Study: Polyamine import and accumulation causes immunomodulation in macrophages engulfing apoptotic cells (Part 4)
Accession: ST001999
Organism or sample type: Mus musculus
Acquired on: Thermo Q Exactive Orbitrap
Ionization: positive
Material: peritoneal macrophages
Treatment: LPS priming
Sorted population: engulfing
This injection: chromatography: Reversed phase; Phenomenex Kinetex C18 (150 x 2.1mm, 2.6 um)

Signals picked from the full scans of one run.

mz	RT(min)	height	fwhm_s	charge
153.139	1.71	1.4e6	2	1
239.148	1.71	8.8e5	1	-
284.206	1.71	6.5e5	1	-
229.154	1.71	6.0e5	2	-
256.175	1.71	3.9e5	1	-
123.092	1.71	3.5e5	3	-
227.982	1.71	2.0e5	23	-
154.967	1.71	1.4e5	55	-
125.107	1.71	7.3e4	1	-
137.071	1.71	6.7e4	12	-
154.097	1.71	4.5e4	8	-
213.982	1.71	4.2e4	3	-
144.138	1.72	3.8e5	2	-
328.232	1.72	3.6e5	2	-
184.122	1.72	2.2e5	2	-
136.112	1.72	1.6e5	4	-
122.071	1.72	1.6e5	74	-
130.065	1.72	1.4e5	2	-
146.118	1.72	1.0e5	1	-
144.081	1.72	9.6e4	2	-
222.148	1.72	8.4e4	1	-
300.201	1.72	1.1e6	2	-
283.175	1.72	4.0e5	1	-
150.128	1.72	3.0e5	3	-
231.170	1.72	1.3e5	2	-
136.087	1.72	7.2e4	7	-
117.103	1.72	5.5e4	6	-
344.227	1.73	1.0e6	1	-
178.134	1.73	6.5e5	1	-
744.677	1.73	2.7e5	1	-
157.083	1.73	2.0e5	3	-
137.107	1.73	1.0e5	3	-
360.212	1.73	7.8e4	4	-
112.014	1.73	5.4e4	2	-
141.102	1.73	5.1e4	12	-
135.102	1.73	7.9e5	2	-
388.253	1.73	7.1e5	1	-
158.096	1.73	6.8e5	2	-
648.509	1.73	6.5e5	1	-
648.342	1.73	5.2e5	1	3
112.520	1.73	5.2e5	2	-
778.409	1.73	3.0e5	1	-
180.159	1.73	2.5e5	53	-
216.138	1.73	2.2e5	1	-
112.518	1.73	2.0e5	3	-
227.175	1.73	1.9e5	2	-
248.185	1.73	9.1e4	2	-
181.996	1.73	6.2e4	2	-
432.279	1.74	4.1e5	1	-
174.112	1.74	3.1e5	70	-
268.175	1.74	9.3e4	1	-
246.169	1.74	7.0e4	2	-
178.112	1.74	2.7e5	1	-
476.306	1.74	2.2e5	1	-
160.133	1.74	2.0e5	1	-
156.102	1.74	2.0e5	3	-
280.131	1.75	5.0e5	2	2
158.117	1.76	5.5e5	2	-
215.125	1.76	2.6e5	2	-
193.143	1.76	1.9e5	2	-
159.084	1.76	1.9e5	68	-
125.060	1.76	1.2e5	9	-
140.021	1.76	8.6e4	7	-
124.076	1.76	8.3e4	9	-
233.185	1.77	1.4e6	2	1
123.081	1.77	8.8e5	3	-
210.110	1.77	8.8e5	2	-
142.123	1.77	6.2e5	2	-
215.978	1.77	5.1e5	3	-
217.143	1.77	3.4e5	2	-
153.091	1.77	3.3e5	8	-
238.201	1.77	3.2e5	2	-
239.125	1.77	3.0e5	2	-
124.112	1.77	2.8e5	2	-
181.122	1.77	2.8e5	3	-
141.091	1.77	2.5e5	8	-
115.076	1.77	2.4e5	69	-
262.201	1.77	2.3e5	2	-
183.101	1.77	1.8e5	4	-
122.060	1.77	1.7e5	74	-
203.175	1.77	1.5e5	1	-
99.081	1.77	1.1e5	9	-
231.123	1.77	1.0e5	1	-
118.032	1.77	9.5e4	8	-
117.091	1.77	7.2e4	3	-
177.087	1.77	6.7e4	4	-
102.092	1.77	1.0e6	7	-
166.991	1.77	2.9e5	9	-
149.023	1.77	2.0e5	4	-
199.132	1.77	2.0e5	5	-
202.509	1.77	1.4e5	7	-
140.951	1.77	1.4e5	10	-
139.086	1.77	1.3e5	15	-
163.098	1.77	8.6e4	5	-
90.092	1.78	9.0e5	9	-
113.108	1.78	5.4e5	7	-
178.990	1.78	4.7e5	12	-
171.099	1.78	4.4e5	74	-
174.957	1.78	4.1e5	14	-
160.983	1.78	3.2e5	11	-
125.530	1.78	2.9e5	6	-
385.218	1.78	2.4e5	2	-
109.076	1.78	2.1e5	14	-
408.295	1.78	1.9e5	2	-
97.065	1.78	1.9e5	8	-
113.096	1.78	1.7e5	5	-
176.143	1.78	1.7e5	4	-
119.014	1.78	1.7e5	13	-
188.978	1.78	1.6e5	14	-
116.018	1.78	1.6e5	12	-
149.117	1.78	1.5e5	3	-
196.993	1.78	1.5e5	8	-
246.169	1.78	1.3e5	4	-
95.086	1.78	1.1e5	9	-
295.994	1.78	9.2e4	8	-
112.014	1.78	8.6e4	4	-
162.983	1.78	8.6e4	6	-
108.056	1.78	6.6e4	2	-
363.237	1.78	4.8e5	3	1
116.524	1.78	2.6e5	7	-
180.044	1.78	2.2e5	7	-
380.263	1.78	2.0e5	2	-
176.952	1.78	1.9e5	15	-
185.989	1.78	1.6e5	14	-
232.154	1.78	1.1e5	3	-
149.082	1.78	1.1e5	17	-
211.144	1.78	8.6e4	2	-
345.226	1.79	1.9e5	2	-
260.185	1.79	1.7e5	5	-
234.169	1.79	1.6e5	75	-
303.883	1.79	1.5e5	6	-
170.469	1.79	1.4e5	6	-
73.066	1.79	1.2e5	3	-
204.105	1.79	2.4e5	2	-
120.026	1.79	1.8e5	7	-
302.304	1.79	1.6e5	4	-
193.122	1.79	7.6e4	1	-
198.127	1.80	6.2e5	3	-
240.180	1.80	5.2e5	3	-
268.211	1.80	1.6e5	2	-
113.519	1.80	1.6e5	7	-
292.211	1.80	8.3e4	3	-
186.149	1.80	5.4e5	3	-
265.211	1.80	5.1e5	2	-
258.169	1.80	3.9e5	4	-
165.983	1.80	3.1e5	11	-
212.164	1.80	2.4e5	4	-
137.096	1.80	2.3e5	3	-
182.022	1.80	1.8e5	9	-
69.994	1.80	1.6e5	9	-
275.232	1.80	1.5e5	4	-
230.139	1.80	1.4e5	6	-
98.962	1.80	1.4e5	9	-
119.086	1.80	1.4e5	3	-
184.133	1.80	1.3e5	3	-
151.075	1.80	1.1e5	10	-
235.190	1.80	1.0e5	2	-
159.986	1.80	9.7e4	9	-
213.112	1.80	8.1e4	8	-
100.012	1.80	7.3e4	3	-
153.102	1.80	5.6e4	4	-
194.115	1.81	1.5e6	2	1
109.102	1.81	1.5e6	2	1
182.985	1.81	1.5e6	2	-
195.993	1.81	1.4e6	11	-
155.106	1.81	1.2e6	2	1
186.981	1.81	1.2e6	14	-
167.998	1.81	9.8e5	9	-
153.993	1.81	8.4e5	11	-
198.017	1.81	8.3e5	8	-
215.983	1.81	6.7e5	10	-
173.117	1.81	6.2e5	2	-
196.016	1.81	5.4e5	2	-
114.017	1.81	4.3e5	11	-
108.023	1.81	4.0e5	8	-
217.979	1.81	3.8e5	9	-
200.012	1.81	3.5e5	8	-
213.982	1.81	3.4e5	2	-
172.956	1.81	3.1e5	2	-
139.123	1.81	2.7e5	9	-
152.995	1.81	2.2e5	2	-
136.531	1.81	2.1e5	9	-
293.999	1.81	2.1e5	12	-
208.039	1.81	2.1e5	12	-
195.020	1.81	2.1e5	8	-
224.011	1.81	1.9e5	2	-
169.133	1.81	1.6e5	2	-
214.012	1.81	1.6e5	8	-
300.277	1.81	1.5e5	2	-
288.180	1.81	1.4e5	5	-
91.009	1.81	1.3e5	5	-
98.097	1.81	1.3e5	10	-
212.986	1.81	1.3e5	4	-
157.988	1.81	1.1e5	11	-
137.528	1.81	1.1e5	5	-
168.998	1.81	9.8e4	9	-
120.081	1.81	9.2e4	4	-
85.040	1.81	8.9e4	11	-
150.996	1.81	8.2e4	7	-
253.142	1.81	8.2e4	2	-
